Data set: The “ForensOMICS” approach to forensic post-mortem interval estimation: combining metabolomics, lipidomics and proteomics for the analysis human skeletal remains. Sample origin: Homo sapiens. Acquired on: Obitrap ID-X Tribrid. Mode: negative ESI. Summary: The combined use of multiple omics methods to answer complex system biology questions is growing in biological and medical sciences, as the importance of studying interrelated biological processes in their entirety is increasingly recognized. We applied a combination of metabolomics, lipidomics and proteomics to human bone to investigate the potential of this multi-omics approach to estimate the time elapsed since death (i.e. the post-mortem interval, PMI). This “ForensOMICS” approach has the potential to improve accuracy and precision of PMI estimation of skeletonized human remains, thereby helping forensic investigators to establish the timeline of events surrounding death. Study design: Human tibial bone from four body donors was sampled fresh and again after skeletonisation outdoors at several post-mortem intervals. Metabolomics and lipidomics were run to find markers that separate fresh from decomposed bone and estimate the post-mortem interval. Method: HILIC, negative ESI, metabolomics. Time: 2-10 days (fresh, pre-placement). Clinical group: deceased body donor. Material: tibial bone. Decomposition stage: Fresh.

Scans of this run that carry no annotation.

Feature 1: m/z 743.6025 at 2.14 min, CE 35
strong (>30%): 297.242
medium (5-30%): 160.804 293.211 295.226 296.229 311.221 329.232
weak (<5%): 114.037 125.083 210.794

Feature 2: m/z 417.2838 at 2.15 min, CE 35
strong (>30%): 80.010 96.959 112.985 152.815 280.942 281.247 387.777 399.759 407.436 411.323

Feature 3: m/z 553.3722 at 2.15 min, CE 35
strong (>30%): 255.232 553.372
medium (5-30%): 111.081 158.975 179.107 197.117 225.007 267.053 295.225 476.427

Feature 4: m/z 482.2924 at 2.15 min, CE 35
strong (>30%): 297.242
medium (5-30%): 151.076 152.079 420.355 438.366
weak (<5%): 102.063 176.064 356.900 382.017 393.013

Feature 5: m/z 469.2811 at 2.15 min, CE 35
strong (>30%): 112.985 315.061 333.072 423.121 469.281
medium (5-30%): 88.108 109.982 248.960 253.216 275.085

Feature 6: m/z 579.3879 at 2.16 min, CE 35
strong (>30%): 197.117 281.247 579.388
medium (5-30%): 88.032 112.985 120.927 179.107 262.034 262.050 263.022

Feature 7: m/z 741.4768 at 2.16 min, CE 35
strong (>30%): 295.227
medium (5-30%): 90.070 108.045 115.978 123.027 133.126 175.078 277.216 299.841 425.760

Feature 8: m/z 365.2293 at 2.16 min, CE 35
strong (>30%): 297.242 365.233
medium (5-30%): 89.958 108.125 136.844 155.156 174.795 267.164 270.815

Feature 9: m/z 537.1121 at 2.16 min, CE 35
strong (>30%): 112.985 223.027 239.059
medium (5-30%): 248.960 281.247 295.711 297.046 297.938 359.097 486.798

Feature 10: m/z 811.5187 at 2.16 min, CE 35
strong (>30%): 152.809 153.022 158.975 212.755 305.887 311.912 317.773 391.449 543.635 798.564

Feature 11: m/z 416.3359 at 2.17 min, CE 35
strong (>30%): 79.087 84.009 84.953 134.856 139.058 227.201 251.306 342.723

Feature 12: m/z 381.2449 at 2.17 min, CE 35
strong (>30%): 381.245
medium (5-30%): 88.089 151.180 176.899 255.078 297.243

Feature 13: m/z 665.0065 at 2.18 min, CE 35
strong (>30%): 84.990 87.008
medium (5-30%): 169.943 170.077 173.006 311.182 333.822 394.666 406.496 540.464

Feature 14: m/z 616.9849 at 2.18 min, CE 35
strong (>30%): 84.990 480.295 570.345
medium (5-30%): 94.869 147.904 375.237 462.285 481.298 497.094 571.344

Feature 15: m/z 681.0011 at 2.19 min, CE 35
strong (>30%): 84.990
medium (5-30%): 170.990 616.982
weak (<5%): 89.001 105.103 235.031 247.971 302.021 339.755 389.740

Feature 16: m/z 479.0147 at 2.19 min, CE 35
strong (>30%): 74.052 81.920 95.997 185.100 221.065 244.251

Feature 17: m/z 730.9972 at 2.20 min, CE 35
strong (>30%): 134.988
medium (5-30%): 220.988 258.804 297.244 298.247 462.288 531.065 552.341 594.384 684.435

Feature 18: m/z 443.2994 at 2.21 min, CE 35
strong (>30%): 71.887 77.017 83.050 102.956 112.985 241.216 250.170 387.414 390.872

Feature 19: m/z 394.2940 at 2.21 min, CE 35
strong (>30%): 66.973 139.939 148.132 180.797 381.195

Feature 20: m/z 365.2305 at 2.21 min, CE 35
strong (>30%): 297.242 365.235
medium (5-30%): 62.964 91.915 96.960 131.118 154.086 228.210

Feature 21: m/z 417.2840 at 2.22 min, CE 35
strong (>30%): 84.008 266.124 281.247
medium (5-30%): 70.047

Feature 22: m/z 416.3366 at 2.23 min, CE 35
strong (>30%): 84.009
medium (5-30%): 132.830 199.192 353.380

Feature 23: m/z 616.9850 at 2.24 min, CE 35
strong (>30%): 480.295 481.297 570.345
medium (5-30%): 84.980 84.990 338.809 375.236 462.284 498.301 571.349

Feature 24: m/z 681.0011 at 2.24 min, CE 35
strong (>30%): 84.990
medium (5-30%): 170.990 188.890 354.971 385.833 431.267 488.360

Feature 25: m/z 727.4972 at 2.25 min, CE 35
strong (>30%): 112.986 295.229 297.243 727.499
medium (5-30%): 160.829 184.064 239.069 255.233 281.249 345.381

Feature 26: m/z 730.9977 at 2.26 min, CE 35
strong (>30%): 134.988
medium (5-30%): 115.155 192.182 220.987 297.244 298.246 462.288 552.341 594.387 684.436

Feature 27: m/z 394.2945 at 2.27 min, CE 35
strong (>30%): 94.042 173.402 173.411
medium (5-30%): 121.382 142.370 296.875 356.087

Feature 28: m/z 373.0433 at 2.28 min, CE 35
strong (>30%): 77.922 174.955 218.966 327.289 357.012
medium (5-30%): 76.043 78.994

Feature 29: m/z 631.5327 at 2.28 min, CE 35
strong (>30%): 299.258
medium (5-30%): 158.974 186.823 188.097 297.242 437.246 567.005

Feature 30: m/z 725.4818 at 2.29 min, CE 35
strong (>30%): 255.233 725.489
medium (5-30%): 98.111 146.983 171.103 185.824 282.321 293.212 341.943 529.862

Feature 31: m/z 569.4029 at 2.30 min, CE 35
strong (>30%): 281.247 391.233 523.330 569.404
medium (5-30%): 169.123 171.102 231.122 305.159 505.319 564.435

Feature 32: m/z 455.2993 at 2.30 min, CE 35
strong (>30%): 99.008 391.232 409.243
medium (5-30%): 68.909 101.001 114.866 133.065 225.750 294.164

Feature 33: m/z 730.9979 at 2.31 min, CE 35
strong (>30%): 134.988 462.288 552.338 684.436
medium (5-30%): 128.827 135.128 333.308 360.920 584.294 594.386

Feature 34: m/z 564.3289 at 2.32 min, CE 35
strong (>30%): 279.232 504.308
medium (5-30%): 188.015 190.003 550.576

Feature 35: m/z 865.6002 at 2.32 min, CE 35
strong (>30%): 865.600
medium (5-30%): 197.117 255.232 553.369
weak (<5%): 155.107 337.349 344.725 399.269 610.325 752.284

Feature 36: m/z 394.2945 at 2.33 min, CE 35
strong (>30%): 110.087 129.836 140.898 156.075 194.059 209.265 282.095 304.046 354.243

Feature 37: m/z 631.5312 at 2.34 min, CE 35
strong (>30%): 299.258
medium (5-30%): 130.844 155.859 182.077 188.169 239.129 253.253 344.285 438.734

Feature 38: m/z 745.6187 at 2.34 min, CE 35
strong (>30%): 297.242 299.257
medium (5-30%): 184.230 233.074 411.826 677.422 706.326

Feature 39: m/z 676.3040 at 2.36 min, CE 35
strong (>30%): 112.985
medium (5-30%): 80.977 273.053 292.148 411.691

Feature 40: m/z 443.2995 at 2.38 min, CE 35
strong (>30%): 69.034 102.956 110.975 113.024 146.882 149.168 170.943 255.232 341.420 443.298

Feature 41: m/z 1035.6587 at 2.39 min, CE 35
strong (>30%): 255.231 480.308 540.327
medium (5-30%): 136.898 198.091 277.918 349.924 528.586 868.401

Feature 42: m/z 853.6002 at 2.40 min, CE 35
strong (>30%): 853.601
medium (5-30%): 255.231 329.232
weak (<5%): 167.107 185.117 281.248 435.848 525.192 541.373 615.369

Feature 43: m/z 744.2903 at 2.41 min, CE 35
strong (>30%): 112.985
medium (5-30%): 107.859 123.149 126.902 139.146 180.972 245.279 248.898 248.959 342.859

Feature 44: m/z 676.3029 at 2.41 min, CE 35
strong (>30%): 112.985
medium (5-30%): 180.972 480.308
weak (<5%): 255.232 352.855 655.185 657.313

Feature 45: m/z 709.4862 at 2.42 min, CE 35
strong (>30%): 709.491
medium (5-30%): 171.102 255.233 281.249 406.002 555.390 578.509 583.421 635.791 644.869

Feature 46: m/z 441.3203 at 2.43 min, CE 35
strong (>30%): 255.231
medium (5-30%): 81.927 102.956 107.075 108.970

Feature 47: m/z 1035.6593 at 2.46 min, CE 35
strong (>30%): 255.231 480.308 590.808
medium (5-30%): 118.100 162.040 214.910 382.265 518.489 562.092

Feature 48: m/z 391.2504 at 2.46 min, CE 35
strong (>30%): 80.991 186.928 254.915 283.262 391.250
medium (5-30%): 104.998 111.084 120.921 212.138 255.955

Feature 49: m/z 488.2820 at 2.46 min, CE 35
strong (>30%): 303.231
medium (5-30%): 84.947 141.816 173.942 242.724 313.859 345.212 432.983

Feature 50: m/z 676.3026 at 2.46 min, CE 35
strong (>30%): 112.985
medium (5-30%): 86.995 89.869 110.891 119.050 180.972 315.111 419.280 450.102
weak (<5%): 268.175

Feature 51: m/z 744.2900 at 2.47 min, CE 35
strong (>30%): 112.985
medium (5-30%): 103.868 132.054 168.025 178.857 208.016 246.103 391.173 399.473

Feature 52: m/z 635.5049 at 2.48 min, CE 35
strong (>30%): 303.232
medium (5-30%): 112.985

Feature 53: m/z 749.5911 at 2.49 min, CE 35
strong (>30%): 303.231
medium (5-30%): 154.947 232.063 257.004 281.249 287.724 311.291 311.720 376.673 713.536

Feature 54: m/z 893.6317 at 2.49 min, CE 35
strong (>30%): 893.631
medium (5-30%): 181.122 225.112 281.247 739.960 875.589
weak (<5%): 211.133 243.122 329.231 552.631

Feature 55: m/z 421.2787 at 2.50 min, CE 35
strong (>30%): 244.009 358.285 376.106
medium (5-30%): 105.006 138.098 225.999 414.702

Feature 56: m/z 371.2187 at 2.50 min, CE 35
strong (>30%): 142.081 225.063 303.231 371.219

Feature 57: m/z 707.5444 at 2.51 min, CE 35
strong (>30%): 303.233
medium (5-30%): 97.003 120.048 150.063 173.105 301.255 453.381 489.875 630.616

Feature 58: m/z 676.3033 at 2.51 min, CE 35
strong (>30%): 112.985
medium (5-30%): 164.910 184.041 194.974 198.109 225.835 233.204 389.753 603.335 648.701

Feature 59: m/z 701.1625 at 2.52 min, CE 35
strong (>30%): 91.022 103.096 127.888 188.150 219.000 223.028 223.775 253.217 655.426

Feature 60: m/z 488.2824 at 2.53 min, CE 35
strong (>30%): 244.775 303.231 426.812
medium (5-30%): 248.023

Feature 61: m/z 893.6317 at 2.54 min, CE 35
strong (>30%): 893.629
medium (5-30%): 125.097 225.112 243.123 281.247 581.405 881.834
weak (<5%): 171.102 311.285 516.510

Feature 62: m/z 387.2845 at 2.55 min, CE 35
strong (>30%): 341.304
medium (5-30%): 157.048 267.268 323.295 325.869

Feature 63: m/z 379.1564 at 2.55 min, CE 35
strong (>30%): 116.928 146.960 174.955 379.156
medium (5-30%): 99.925 100.933 102.891 115.920 132.096 242.942

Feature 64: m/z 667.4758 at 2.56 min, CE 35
strong (>30%): 245.941 246.114 252.196 255.232 273.102 276.327 360.101 421.662 495.337 600.188

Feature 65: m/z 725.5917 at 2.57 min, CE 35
strong (>30%): 279.233
medium (5-30%): 85.002 125.097 255.233 293.213 295.227 297.244 639.604 684.802 707.472

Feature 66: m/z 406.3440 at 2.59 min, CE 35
strong (>30%): 156.058 332.269
medium (5-30%): 68.028 80.965 292.328

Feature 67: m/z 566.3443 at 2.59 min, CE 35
strong (>30%): 281.247 506.324
medium (5-30%): 224.068
weak (<5%): 100.060 143.864 291.802 328.250 338.280 418.264 495.187

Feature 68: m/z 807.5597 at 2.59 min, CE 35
strong (>30%): 125.096 165.040 807.560
medium (5-30%): 187.097 223.027 255.231 299.025 629.518 761.422 789.551

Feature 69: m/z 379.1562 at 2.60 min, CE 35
strong (>30%): 116.928 146.960 174.955 379.157
medium (5-30%): 99.925 100.933 115.920 125.949 242.942 273.039

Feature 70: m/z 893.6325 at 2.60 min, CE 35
strong (>30%): 893.631
medium (5-30%): 225.111 243.123 252.779 281.247 312.727 329.232 430.767 546.141 778.058

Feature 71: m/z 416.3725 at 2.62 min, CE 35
strong (>30%): 84.008 173.408 370.294
medium (5-30%): 64.158 66.712 71.530 105.051 119.333 122.316 151.543

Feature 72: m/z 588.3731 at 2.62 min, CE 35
strong (>30%): 188.173 290.795 291.907 323.814 335.077 519.290

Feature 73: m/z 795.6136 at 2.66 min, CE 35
strong (>30%): 419.351
medium (5-30%): 125.096 158.975 182.195 250.847 255.231 310.759 398.337 401.000 573.961

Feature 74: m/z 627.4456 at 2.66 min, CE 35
strong (>30%): 125.096 255.232 627.445
medium (5-30%): 111.081 153.107 159.137 173.082 197.137 226.804 378.293

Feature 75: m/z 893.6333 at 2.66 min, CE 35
strong (>30%): 893.629
medium (5-30%): 150.036 178.897 272.068 281.247 429.352 510.717 836.067 853.452

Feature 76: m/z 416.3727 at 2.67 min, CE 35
strong (>30%): 84.008 370.295
medium (5-30%): 121.904 124.151 232.080 258.032 287.350 305.380 413.475

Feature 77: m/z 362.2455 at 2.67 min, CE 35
strong (>30%): 61.988 84.945 138.060 146.924 258.255

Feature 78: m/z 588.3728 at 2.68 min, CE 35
strong (>30%): 115.972 289.941 341.851 360.803 479.097

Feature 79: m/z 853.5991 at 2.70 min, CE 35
strong (>30%): 853.600
medium (5-30%): 125.097 187.096 255.231 281.248 295.227 835.590
weak (<5%): 103.059 116.840 147.169

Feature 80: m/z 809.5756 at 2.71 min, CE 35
strong (>30%): 809.575
medium (5-30%): 97.065 223.027 255.232 281.247
weak (<5%): 159.065 227.003 228.100 591.271 600.368

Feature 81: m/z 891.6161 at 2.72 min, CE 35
strong (>30%): 121.045 161.052 191.147 262.320 275.087 304.359 357.004 595.057 680.966 733.353

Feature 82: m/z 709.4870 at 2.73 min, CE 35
strong (>30%): 125.097 255.232 494.320 709.494

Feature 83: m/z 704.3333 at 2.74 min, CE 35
strong (>30%): 112.986 136.081 226.850 608.776 648.414
medium (5-30%): 87.029 379.095 421.686

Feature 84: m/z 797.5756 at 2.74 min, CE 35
strong (>30%): 797.575
medium (5-30%): 111.081 173.081 255.231 329.232 485.346
weak (<5%): 229.106 247.118 710.905 761.788

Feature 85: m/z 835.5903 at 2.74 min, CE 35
strong (>30%): 835.589
medium (5-30%): 125.096 167.107 251.015 255.231 281.246 295.226 357.035 557.892 582.615

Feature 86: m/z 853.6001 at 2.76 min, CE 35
strong (>30%): 853.600
medium (5-30%): 125.096 187.097 192.176 255.232 281.247 332.920 395.411 525.379 544.669

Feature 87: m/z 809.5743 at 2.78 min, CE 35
strong (>30%): 809.575
medium (5-30%): 125.096 187.096 255.231 281.247 499.357
weak (<5%): 159.065 243.121 245.766 411.487

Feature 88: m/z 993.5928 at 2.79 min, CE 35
strong (>30%): 395.242
medium (5-30%): 205.198 277.179 372.241 474.250 610.933 718.217 920.498 950.198 983.023

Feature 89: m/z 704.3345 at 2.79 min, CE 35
strong (>30%): 112.986
medium (5-30%): 180.973 283.264
weak (<5%): 96.877 131.880 206.027 330.703 400.119 601.102 653.061

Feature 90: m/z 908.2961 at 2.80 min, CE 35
strong (>30%): 112.985 227.143 248.898 248.959 424.504 485.151 543.464 548.603 585.235 650.808

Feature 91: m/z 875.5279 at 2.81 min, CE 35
strong (>30%): 875.527
medium (5-30%): 171.102 200.172 281.247 320.975 328.954 391.332 615.353 622.642 844.904

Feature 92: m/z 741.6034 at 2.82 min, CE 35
strong (>30%): 255.232 281.247 360.266 409.330
medium (5-30%): 145.086 151.042 226.923 468.967 530.039 531.550

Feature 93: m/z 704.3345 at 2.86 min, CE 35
strong (>30%): 112.986
medium (5-30%): 94.878 180.973 511.114 637.937

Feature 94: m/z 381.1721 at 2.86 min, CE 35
strong (>30%): 116.928 381.172
medium (5-30%): 99.925 100.933 115.920
weak (<5%): 84.938 281.247 319.172 337.182 369.172

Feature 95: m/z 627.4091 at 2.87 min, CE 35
strong (>30%): 281.247 563.393
medium (5-30%): 94.980 110.871 150.068 157.037 159.070 225.112 234.025 535.060

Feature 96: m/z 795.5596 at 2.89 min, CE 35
strong (>30%): 91.002 110.968 111.081 120.961 202.155 419.737 438.711 615.645 681.230

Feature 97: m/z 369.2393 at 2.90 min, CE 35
strong (>30%): 63.942 64.992 113.029 171.946 230.188

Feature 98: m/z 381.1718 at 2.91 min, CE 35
strong (>30%): 116.928 381.172
medium (5-30%): 99.925 100.933
weak (<5%): 84.938 115.920 244.886 281.247 337.182

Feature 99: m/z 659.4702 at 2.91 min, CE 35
strong (>30%): 480.295 481.298 613.394
medium (5-30%): 227.200 375.238 376.240 463.287
weak (<5%): 462.285 595.383 651.338

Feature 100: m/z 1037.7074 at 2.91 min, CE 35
strong (>30%): 107.147 127.160 133.911 186.084 246.887 295.227 311.221 491.171 902.504
